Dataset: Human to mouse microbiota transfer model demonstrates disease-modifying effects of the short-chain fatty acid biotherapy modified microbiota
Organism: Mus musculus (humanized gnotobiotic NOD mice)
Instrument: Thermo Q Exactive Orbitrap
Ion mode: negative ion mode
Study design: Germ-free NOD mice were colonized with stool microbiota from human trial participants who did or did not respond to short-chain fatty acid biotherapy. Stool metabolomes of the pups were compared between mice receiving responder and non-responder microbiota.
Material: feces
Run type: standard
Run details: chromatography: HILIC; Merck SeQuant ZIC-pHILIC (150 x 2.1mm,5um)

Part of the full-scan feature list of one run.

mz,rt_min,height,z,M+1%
476.787,18.96,4.0e4,-,-
291.868,18.96,4.0e4,-,-
426.812,18.96,3.3e4,-,-
404.805,18.96,3.3e4,-,-
96.954,18.98,3.9e4,-,-
365.844,18.98,3.6e4,-,-
324.853,19.00,1.9e5,-,-
482.759,19.01,3.5e4,-,-
415.819,19.01,3.2e4,-,-
465.794,19.01,3.1e4,-,-
330.870,19.03,1.6e5,-,-
370.826,19.03,3.3e4,-,-
363.831,19.03,3.3e4,-,-
434.799,19.03,3.3e4,-,-
466.786,19.04,6.9e4,1,29
369.831,19.06,3.5e4,-,-
494.765,19.06,3.5e4,-,-
397.834,19.08,4.9e4,-,-
292.871,19.08,3.3e4,-,-
378.835,19.08,3.2e4,-,-
364.846,19.09,1.6e5,-,-
325.854,19.11,3.0e4,-,-
519.770,19.11,3.0e4,-,-
361.845,19.13,3.3e4,-,-
470.813,19.14,4.9e4,-,-
447.808,19.19,3.4e4,-,-
98.967,19.21,2.0e5,-,-
256.896,19.21,6.5e4,-,-
370.845,19.24,3.4e4,-,-
167.932,19.27,4.5e4,-,-
347.859,19.27,4.5e4,-,-
490.792,19.27,3.7e4,-,-
636.729,19.27,3.5e4,-,-
564.764,19.27,3.3e4,-,-
515.328,19.29,1.8e5,1,21
332.844,19.29,3.1e4,-,-
341.848,19.30,3.5e4,-,-
614.737,19.30,3.1e4,-,-
490.306,19.32,4.1e4,-,-
480.792,19.32,3.8e4,-,-
554.768,19.32,3.2e4,-,-
568.773,19.32,3.0e4,-,-
488.309,19.35,1.2e5,-,-
149.061,19.35,3.2e4,-,-
386.837,19.38,5.1e4,-,-
94.991,19.38,3.0e4,-,-
400.841,19.40,3.3e4,-,-
586.754,19.41,3.4e4,-,-
434.800,19.41,3.1e4,-,-
493.801,19.43,3.1e4,-,-
558.774,19.46,3.4e4,-,-
313.862,19.46,3.1e4,-,-
565.763,19.46,3.0e4,-,-
350.870,19.48,9.1e4,-,-
101.981,19.48,5.1e4,-,-
432.830,19.48,4.0e4,-,-
452.811,19.49,7.6e4,-,-
636.730,19.49,3.7e4,-,-
146.966,19.51,2.1e5,-,-
416.842,19.51,7.7e4,-,-
564.769,19.53,3.2e4,-,-
426.815,19.54,3.1e4,-,-
400.868,19.56,1.5e5,-,-
436.836,19.56,1.1e5,-,-
370.865,19.56,1.1e5,-,-
556.781,19.56,3.6e4,-,-
586.752,19.56,3.6e4,-,-
471.815,19.56,3.2e4,-,-
387.836,19.57,7.7e4,-,-
456.833,19.57,3.4e4,-,-
497.808,19.57,3.2e4,-,-
325.854,19.57,3.2e4,-,-
642.747,19.57,3.0e4,-,-
244.905,19.59,1.2e5,-,-
337.862,19.59,5.6e4,-,-
282.896,19.61,3.0e4,-,-
334.896,19.62,2.1e5,-,-
98.967,19.62,2.0e5,-,-
486.783,19.62,3.4e4,-,-
546.782,19.62,3.0e4,-,-
713.473,19.64,5.2e4,-,-
415.844,19.64,5.1e4,-,-
464.822,19.64,3.2e4,-,-
741.498,19.65,4.2e4,-,-
578.769,19.65,3.5e4,-,-
406.827,19.65,3.3e4,-,-
435.840,19.67,4.2e4,-,-
430.818,19.69,1.5e5,-,-
489.303,19.69,1.4e5,-,-
98.967,19.70,2.0e5,-,-
532.778,19.70,3.5e4,-,-
309.879,19.72,1.1e5,-,-
401.839,19.72,3.2e4,-,-
448.805,19.73,4.0e4,-,-
479.796,19.73,3.8e4,-,-
276.893,19.77,1.1e5,-,-
477.784,19.77,4.1e4,-,-
471.815,19.77,3.4e4,-,-
294.903,19.78,2.0e5,-,-
572.752,19.80,4.2e4,-,-
542.798,19.80,3.8e4,-,-
290.879,19.80,3.3e4,-,-
100.978,19.80,3.1e4,-,-
310.878,19.81,1.2e5,-,-
382.857,19.81,6.2e4,-,-
98.967,19.83,2.2e5,-,-
431.818,19.83,3.2e4,-,-
364.873,19.85,5.7e4,-,-
533.775,19.85,5.0e4,-,-
504.795,19.85,3.9e4,-,-
433.828,19.86,4.7e4,-,-
451.814,19.86,3.6e4,-,-
443.826,19.86,3.1e4,-,-
361.844,19.86,3.0e4,-,-
479.798,19.89,3.3e4,-,-
493.799,19.89,3.0e4,-,-
475.816,19.91,3.2e4,-,-
500.816,19.94,1.1e5,-,-
341.846,19.94,3.7e4,-,-
468.825,19.94,3.3e4,-,-
272.922,19.96,7.2e4,-,-
223.910,19.96,4.0e4,-,-
180.926,19.96,3.5e4,-,-
420.822,19.97,6.4e4,-,-
604.742,19.97,3.7e4,-,-
622.754,19.97,3.3e4,-,-
486.812,19.97,3.0e4,-,-
368.871,19.99,7.6e4,-,-
280.905,19.99,3.1e4,-,-
412.834,20.01,1.0e5,-,-
329.875,20.01,9.7e4,-,-
536.784,20.01,6.4e4,-,-
423.830,20.01,4.5e4,-,-
98.967,20.02,1.9e5,-,-
636.730,20.02,4.6e4,-,-
360.851,20.04,4.4e4,-,-
440.860,20.04,4.3e4,-,-
398.832,20.05,5.6e4,-,-
115.004,20.07,3.4e4,-,-
410.825,20.09,1.3e5,-,-
405.846,20.09,3.5e4,-,-
317.866,20.10,6.3e4,-,-
517.802,20.10,3.8e4,-,-
375.826,20.10,3.1e4,-,-
502.785,20.12,3.3e4,-,-
455.820,20.13,3.7e4,-,-
626.733,20.13,3.4e4,-,-
359.852,20.15,1.3e5,-,-
325.854,20.15,3.7e4,-,-
622.753,20.15,3.6e4,-,-
343.861,20.17,5.0e4,-,-
143.119,20.17,3.5e4,-,-
585.759,20.17,3.4e4,-,-
312.915,20.18,1.1e5,-,-
98.967,20.20,2.2e5,-,-
311.892,20.20,9.3e4,-,-
352.864,20.20,6.6e4,-,-
258.908,20.21,7.3e4,-,-
268.924,20.23,6.3e4,-,-
397.859,20.23,5.0e4,-,-
597.386,20.23,3.5e4,-,-
96.988,20.23,3.1e4,-,-
344.877,20.26,1.1e5,-,-
422.835,20.26,5.3e4,-,-
520.813,20.26,3.2e4,-,-
291.895,20.28,1.6e5,-,-
380.846,20.28,6.2e4,-,-
395.822,20.28,4.2e4,-,-
586.758,20.28,3.4e4,-,-
535.786,20.29,4.5e4,-,-
532.775,20.29,3.4e4,-,-
642.746,20.29,3.3e4,-,-
564.766,20.31,3.8e4,-,-
550.762,20.31,3.1e4,-,-
372.861,20.33,4.6e4,-,-
293.887,20.33,3.2e4,-,-
277.895,20.33,3.2e4,-,-
475.816,20.34,4.2e4,-,-
325.876,20.34,3.1e4,-,-
483.802,20.37,4.5e4,-,-
568.772,20.37,4.0e4,-,-
297.886,20.37,3.6e4,-,-
658.720,20.39,3.4e4,-,-
98.967,20.40,2.3e5,-,-
485.812,20.40,4.1e4,-,-
390.844,20.42,4.9e4,-,-
593.747,20.42,3.3e4,-,-
700.704,20.42,3.1e4,-,-
465.818,20.44,5.5e4,-,-
486.813,20.44,3.9e4,-,-
618.748,20.44,3.6e4,-,-
100.996,20.44,3.3e4,-,-
326.867,20.45,1.4e5,-,-
300.895,20.45,3.3e4,-,-
369.852,20.48,8.0e4,-,-
247.912,20.48,5.4e4,-,-
470.797,20.48,3.4e4,-,-
290.879,20.48,3.2e4,-,-
511.783,20.50,3.9e4,-,-
516.791,20.52,6.1e4,-,-
462.808,20.52,5.6e4,-,-
372.863,20.52,4.6e4,-,-
471.812,20.52,3.1e4,-,-
414.848,20.53,6.6e4,-,-
341.869,20.55,1.8e5,-,-
361.865,20.55,1.3e5,-,-
238.913,20.55,9.2e4,-,-
565.763,20.56,3.9e4,-,-
209.009,20.56,3.4e4,-,-
98.967,20.58,1.9e5,-,-
432.833,20.58,6.2e4,-,-
555.767,20.60,3.4e4,-,-
638.736,20.61,3.9e4,-,-
547.780,20.61,3.5e4,-,-
100.974,20.63,3.6e4,-,-
94.970,20.63,3.6e4,-,-
584.747,20.63,3.5e4,-,-
299.882,20.64,5.2e4,-,-
543.773,20.66,3.6e4,-,-
435.841,20.66,3.0e4,-,-
665.709,20.68,3.2e4,-,-
98.967,20.69,2.2e5,-,-
94.992,20.69,3.8e4,-,-
616.736,20.69,3.4e4,-,-
490.792,20.71,4.1e4,-,-
525.789,20.71,3.2e4,-,-
152.072,20.72,1.5e5,-,-
409.826,20.72,9.6e4,-,-
540.764,20.72,3.8e4,-,-
512.782,20.74,5.9e4,-,-
497.808,20.74,4.7e4,-,-
561.756,20.74,3.5e4,-,-
615.736,20.74,3.5e4,-,-
614.742,20.74,3.0e4,-,-
344.853,20.76,1.6e5,-,-
450.816,20.77,1.0e5,-,-
296.872,20.77,5.9e4,-,-
591.736,20.77,3.4e4,-,-
376.840,20.79,9.3e4,-,-
650.729,20.79,3.5e4,-,-
379.849,20.80,9.9e4,-,-
544.771,20.82,5.3e4,-,-
440.818,20.84,6.0e4,-,-
323.858,20.85,1.0e5,-,-
432.832,20.85,5.6e4,-,-
515.791,20.85,5.5e4,-,-
447.834,20.85,4.1e4,-,-
586.756,20.85,3.9e4,-,-
658.718,20.85,3.1e4,-,-
455.821,20.85,3.0e4,-,-
98.967,20.87,2.1e5,-,-
306.870,20.87,1.6e5,-,-
134.061,20.87,1.4e5,-,-
402.838,20.87,6.2e4,-,-
394.825,20.87,4.2e4,-,-
580.740,20.87,3.5e4,-,-
617.750,20.87,3.3e4,-,-
334.854,20.88,6.5e4,-,-
532.776,20.88,4.8e4,-,-
644.718,20.88,3.1e4,-,-
321.847,20.88,3.0e4,-,-
273.884,20.90,1.3e5,-,-
422.835,20.90,4.6e4,-,-
700.707,20.90,3.9e4,-,-
575.763,20.90,3.5e4,-,-
678.717,20.90,3.1e4,-,-
558.775,20.92,3.6e4,-,-
94.971,20.92,3.1e4,-,-
434.843,20.93,1.5e5,-,-
377.837,20.95,6.3e4,-,-
686.706,20.95,3.0e4,-,-
768.662,20.96,3.3e4,-,-
482.804,21.00,5.4e4,-,-
473.805,21.00,4.5e4,-,-
246.930,21.01,4.0e4,-,-
501.785,21.01,3.5e4,-,-
427.810,21.03,5.1e4,-,-
471.811,21.03,4.8e4,-,-
398.830,21.03,3.6e4,-,-
654.715,21.04,3.1e4,-,-
520.769,21.06,4.6e4,-,-
586.757,21.06,3.6e4,-,-
451.814,21.06,3.2e4,-,-
253.888,21.12,1.3e5,-,-
135.045,21.12,5.7e4,-,-
626.733,21.12,3.5e4,-,-
277.895,21.12,3.1e4,-,-
604.741,21.12,3.0e4,-,-
509.773,21.16,4.5e4,-,-
552.757,21.17,5.9e4,-,-
94.992,21.17,4.4e4,-,-
220.902,21.19,8.4e4,-,-
429.823,21.19,8.4e4,-,-
307.870,21.19,4.4e4,-,-
593.746,21.19,4.1e4,-,-
289.388,21.19,3.3e4,-,-
564.767,21.19,3.0e4,-,-
316.869,21.20,8.3e4,-,-
226.886,21.20,4.0e4,-,-
654.715,21.20,3.2e4,-,-
331.846,21.22,6.5e4,-,-
591.736,21.22,3.4e4,-,-
314.858,21.24,7.4e4,-,-
260.875,21.24,5.0e4,-,-
582.750,21.24,3.9e4,-,-
529.769,21.24,3.8e4,-,-
423.805,21.24,3.7e4,-,-
573.750,21.24,3.5e4,-,-
303.861,21.25,1.1e5,-,-
270.875,21.25,7.0e4,-,-
358.829,21.25,6.4e4,-,-
530.766,21.25,5.4e4,-,-
272.888,21.25,5.1e4,-,-
378.831,21.25,4.5e4,-,-
498.778,21.25,3.9e4,-,-
550.761,21.25,3.6e4,-,-
615.737,21.25,3.1e4,-,-
537.756,21.25,3.0e4,-,-
250.879,21.27,7.4e4,-,-
658.720,21.27,3.5e4,-,-
342.865,21.27,3.0e4,-,-
292.856,21.28,6.4e4,-,-
480.794,21.28,5.3e4,-,-
583.749,21.28,3.8e4,-,-
414.804,21.28,3.8e4,-,-
98.967,21.30,1.9e5,-,-
373.831,21.30,7.8e4,-,-
406.817,21.30,6.4e4,-,-
686.703,21.30,3.5e4,-,-
437.809,21.32,5.8e4,-,-
374.829,21.32,4.7e4,-,-
519.771,21.32,3.9e4,-,-
497.778,21.32,3.7e4,-,-
612.729,21.32,3.2e4,-,-
306.897,21.33,1.3e5,-,-
477.784,21.33,4.1e4,-,-
551.760,21.33,3.7e4,-,-
506.764,21.33,3.1e4,-,-
535.786,21.33,3.0e4,-,-
356.844,21.35,1.2e5,-,-
426.815,21.35,6.5e4,-,-
562.755,21.35,4.6e4,-,-
199.910,21.35,3.9e4,-,-
325.853,21.35,3.4e4,-,-
349.856,21.37,9.5e4,-,-
586.753,21.37,3.4e4,-,-
474.775,21.37,3.1e4,-,-
602.729,21.37,3.0e4,-,-
424.801,21.38,6.7e4,-,-
384.827,21.38,5.3e4,-,-
367.839,21.40,7.3e4,-,-
523.777,21.41,4.2e4,-,-
479.796,21.43,6.1e4,-,-
227.916,21.43,4.3e4,-,-
432.830,21.43,3.8e4,-,-
401.839,21.43,3.4e4,-,-
469.799,21.45,5.2e4,-,-
338.836,21.45,4.4e4,-,-
600.762,21.45,4.4e4,-,-
590.737,21.45,3.8e4,-,-
700.706,21.45,3.6e4,-,-
559.746,21.46,4.0e4,-,-
403.809,21.46,3.6e4,-,-
172.917,21.48,1.1e5,-,-
416.817,21.48,5.2e4,-,-
186.921,21.48,3.3e4,-,-
491.790,21.49,6.7e4,-,-
287.875,21.49,3.9e4,-,-
519.772,21.49,3.5e4,-,-
537.755,21.49,3.1e4,-,-
353.835,21.51,6.3e4,-,-
464.821,21.51,5.4e4,-,-
538.753,21.51,3.8e4,-,-
411.840,21.53,9.4e4,-,-
444.798,21.53,8.6e4,-,-
514.795,21.53,6.5e4,-,-
476.787,21.53,4.5e4,-,-
569.264,21.53,4.0e4,-,-
257.894,21.53,3.6e4,-,-
449.802,21.54,7.6e4,-,-
399.829,21.54,7.5e4,-,-
196.903,21.54,6.0e4,-,-
297.886,21.54,4.8e4,-,-
652.706,21.54,3.5e4,-,-
308.883,21.56,2.1e5,-,-
98.967,21.56,1.9e5,-,-
461.813,21.56,8.2e4,-,-
419.826,21.56,6.5e4,-,-
118.927,21.56,5.5e4,-,-
300.853,21.56,3.9e4,-,-
457.790,21.56,3.1e4,-,-
90.980,21.56,3.0e4,-,-
293.865,21.57,9.4e4,-,-
510.772,21.57,7.2e4,-,-
363.835,21.57,6.1e4,-,-
532.775,21.57,4.5e4,-,-
135.895,21.57,4.2e4,-,-
236.406,21.57,3.6e4,-,-
616.736,21.57,3.3e4,-,-
177.903,21.57,3.1e4,-,-
